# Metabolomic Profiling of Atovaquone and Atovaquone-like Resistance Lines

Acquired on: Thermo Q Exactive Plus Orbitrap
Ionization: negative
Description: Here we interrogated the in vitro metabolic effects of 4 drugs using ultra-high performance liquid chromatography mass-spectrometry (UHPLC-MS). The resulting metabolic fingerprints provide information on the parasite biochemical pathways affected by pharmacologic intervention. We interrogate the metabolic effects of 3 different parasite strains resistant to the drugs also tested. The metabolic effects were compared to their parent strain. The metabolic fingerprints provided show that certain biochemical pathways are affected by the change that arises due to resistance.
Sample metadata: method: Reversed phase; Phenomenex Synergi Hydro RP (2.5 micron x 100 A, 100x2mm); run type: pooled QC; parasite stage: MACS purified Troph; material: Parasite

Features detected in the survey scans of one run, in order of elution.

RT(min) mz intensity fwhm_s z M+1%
13.34 643.117 1.2e5 7 1 21
13.34 191.056 9.7e4 10 - -
13.35 186.077 2.8e5 7 1 9
13.35 247.074 2.2e5 6 - -
13.35 216.051 1.6e5 6 - -
13.35 276.182 1.1e5 27 - -
13.36 443.125 6.1e5 7 1 15
13.36 270.171 1.2e5 8 - -
13.37 252.997 1.2e5 4 - -
13.38 197.007 5.2e5 6 1 7
13.38 273.073 2.5e5 5 1 11
13.38 259.057 1.8e5 6 - -
13.38 277.050 1.2e5 9 - -
13.38 272.993 1.2e5 6 - -
13.39 417.163 4.3e5 7 1 16
13.39 429.021 3.0e5 6 1 9
13.39 386.016 2.5e5 6 - -
13.39 245.007 1.3e5 6 - -
13.39 210.041 9.9e4 5 - -
13.40 142.051 1.6e5 8 - -
13.40 165.103 1.1e5 27 - -
13.40 841.073 1.0e5 5 - -
13.41 413.146 1.3e5 5 - -
13.43 333.111 3.3e5 7 1 14
13.43 435.119 2.1e5 6 1 16
13.43 217.016 1.8e5 10 - -
13.43 343.140 1.3e5 6 - -
13.43 213.075 1.3e5 34 - -
13.43 663.016 9.9e4 6 - -
13.43 385.187 9.6e4 6 - -
13.44 248.077 3.2e5 6 1 11
13.46 138.971 6.6e5 6 - -
13.46 358.159 3.1e5 7 1 11
13.46 628.057 2.8e5 6 1 27
13.46 370.055 1.2e5 6 - -
13.47 139.040 4.5e5 8 1 8
13.47 228.051 3.7e5 7 - -
13.47 201.040 2.4e5 9 - -
13.47 111.009 1.8e5 10 - -
13.47 751.041 1.7e5 4 - -
13.47 273.002 1.6e5 6 - -
13.47 905.045 1.2e5 5 - -
13.47 215.056 1.1e5 23 - -
13.47 461.010 1.1e5 6 - -
13.47 302.533 1.1e5 6 - -
13.47 254.103 1.0e5 8 - -
13.48 432.055 4.4e5 5 1 12
13.49 129.056 3.5e5 13 - -
13.49 377.013 2.2e5 5 - -
13.49 792.068 1.1e5 5 - -
13.50 206.968 6.5e5 7 - -
13.50 360.971 5.6e5 8 1 8
13.50 524.982 5.3e5 5 1 10
13.50 678.986 2.0e5 5 - -
13.50 282.953 2.0e5 6 - -
13.50 232.984 1.3e5 6 - -
13.50 390.982 9.9e4 8 - -
13.51 186.113 2.6e5 29 1 12
13.51 297.918 2.3e5 8 - -
13.51 284.911 1.4e5 6 - -
13.51 242.176 1.0e5 15 - -
13.52 159.066 6.7e5 30 1 8
13.52 212.978 2.3e5 8 - -
13.52 234.135 1.7e5 85 - -
13.52 274.057 1.5e5 7 - -
13.52 168.981 1.2e5 6 - -
13.53 437.168 7.2e5 7 1 19
13.53 308.978 6.1e5 9 1 5
13.53 248.023 3.7e5 6 1 15
13.53 210.982 2.2e5 8 - -
13.53 161.009 1.8e5 7 - -
13.53 198.077 1.6e5 9 - -
13.53 516.231 1.2e5 5 - -
13.54 202.036 6.3e5 6 1 8
13.55 928.062 1.5e5 5 1 25
13.55 745.077 1.2e5 7 - -
13.55 367.019 1.2e5 6 - -
13.55 224.129 1.0e5 12 - -
13.56 380.016 1.7e5 6 - -
13.56 620.019 1.7e5 7 1 15
13.56 125.061 1.6e5 8 - -
13.56 241.012 1.6e5 7 - -
13.56 619.997 1.2e5 7 - -
13.56 302.045 9.7e4 9 - -
13.57 764.051 3.7e5 8 1 26
13.57 177.040 1.7e5 8 - -
13.57 169.050 1.2e5 8 - -
13.59 136.077 3.8e5 17 - -
13.59 259.057 2.5e5 6 - -
13.59 214.036 2.3e5 6 - -
13.59 188.093 1.2e5 10 - -
13.60 588.075 5.1e5 6 1 20
13.60 250.973 3.9e5 7 - -
13.60 454.231 3.7e5 6 1 22
13.60 423.152 1.2e5 5 - -
13.62 175.025 2.1e5 8 - -
13.62 112.040 1.6e5 7 - -
13.63 289.068 5.7e5 7 1 12
13.63 299.234 5.1e5 36 1 19
13.63 162.893 4.1e5 11 - -
13.63 164.889 2.8e5 13 - -
13.63 169.087 2.6e5 7 1 11
13.63 158.893 1.6e5 11 - -
13.63 201.904 1.5e5 9 - -
13.63 197.043 1.4e5 7 - -
13.63 172.134 1.0e5 27 - -
13.63 206.900 9.9e4 7 - -
13.64 160.893 3.1e5 10 - -
13.64 159.894 2.9e5 10 - -
13.64 158.890 1.7e5 12 - -
13.64 424.977 1.3e5 5 - -
13.64 160.889 1.1e5 12 - -
13.64 163.890 1.1e5 13 - -
13.64 175.910 9.9e4 10 - -
13.64 206.906 9.9e4 9 - -
13.65 161.890 1.9e5 12 - -
13.65 164.895 1.7e5 10 - -
13.65 166.891 1.1e5 11 - -
13.65 178.911 1.0e5 9 - -
13.66 129.092 6.6e5 8 1 8
13.66 156.895 2.6e5 11 - -
13.66 176.909 2.4e5 10 - -
13.66 204.904 2.3e5 10 - -
13.66 162.888 2.0e5 12 - -
13.66 161.894 1.9e5 9 - -
13.66 170.911 1.6e5 12 - -
13.66 174.908 1.6e5 11 - -
13.66 198.905 1.6e5 9 - -
13.66 173.909 1.5e5 12 - -
13.66 202.903 1.4e5 10 - -
13.66 194.997 1.0e5 7 - -
13.67 416.060 4.6e5 4 1 11
13.67 198.992 3.8e5 8 - -
13.67 415.318 1.1e5 9 - -
13.68 282.953 3.6e5 6 - -
13.68 840.036 2.7e5 5 1 24
13.68 274.054 1.3e5 6 - -
13.68 284.223 1.3e5 15 - -
13.69 500.963 4.7e5 5 1 9
13.69 320.052 3.4e5 9 1 11
13.69 539.984 3.1e5 5 1 8
13.69 493.131 2.4e5 4 - -
13.69 545.139 1.3e5 5 - -
13.69 247.059 1.2e5 5 - -
13.69 200.056 9.7e4 7 - -
13.70 597.147 1.3e5 5 - -
13.70 205.072 1.1e5 12 - -
13.71 219.562 2.1e5 8 - -
13.71 292.895 1.7e5 5 - -
13.71 515.986 1.3e5 5 - -
13.72 440.133 5.8e5 7 1 21
13.72 140.967 3.9e5 6 - -
13.72 129.019 2.8e5 8 - -
13.72 314.877 2.5e5 5 - -
13.72 195.927 1.7e5 4 - -
13.72 142.963 1.4e5 6 - -
13.72 218.905 1.2e5 6 - -
13.72 566.123 1.1e5 9 - -
13.72 139.971 9.8e4 6 - -
13.73 178.963 6.1e5 9 - -
13.73 348.185 5.3e5 8 1 17
13.73 202.109 5.2e5 8 1 9
13.73 203.056 4.5e5 11 - -
13.73 436.956 3.9e5 8 1 6
13.73 254.949 2.6e5 9 - -
13.73 120.994 1.9e5 6 - -
13.73 538.100 1.9e5 6 1 30
13.73 418.019 1.6e5 8 - -
13.73 479.040 1.2e5 5 - -
13.73 336.859 1.0e5 8 - -
13.74 141.056 4.1e5 10 1 9
13.74 332.190 1.2e5 8 - -
13.74 210.992 9.6e4 7 - -
13.76 414.045 5.6e5 5 1 13
13.76 176.926 1.7e5 5 - -
13.76 466.052 9.7e4 5 - -
13.78 276.199 2.8e5 19 1 13
13.78 630.274 2.4e5 7 1 28
13.78 176.936 2.0e5 20 - -
13.78 194.967 1.5e5 5 - -
13.78 229.002 9.7e4 9 - -
13.79 208.062 5.2e5 6 1 13
13.79 558.065 3.8e5 7 1 16
13.79 334.958 3.2e5 4 - -
13.79 373.307 2.8e5 25 1 22
13.79 165.019 2.8e5 7 - -
13.79 273.073 1.9e5 10 - -
13.79 411.083 1.8e5 6 - -
13.79 200.986 1.6e5 6 - -
13.79 200.945 1.2e5 14 - -
13.79 145.014 1.2e5 8 - -
13.79 188.957 1.1e5 7 - -
13.79 279.106 1.0e5 11 - -
13.80 156.067 3.8e5 8 1 9
13.80 174.113 2.1e5 49 - -
13.80 163.040 1.7e5 8 - -
13.80 255.085 1.2e5 12 - -
13.83 337.104 1.9e5 7 1 18
13.83 394.210 1.0e5 7 - -
13.84 296.184 3.6e5 10 1 14
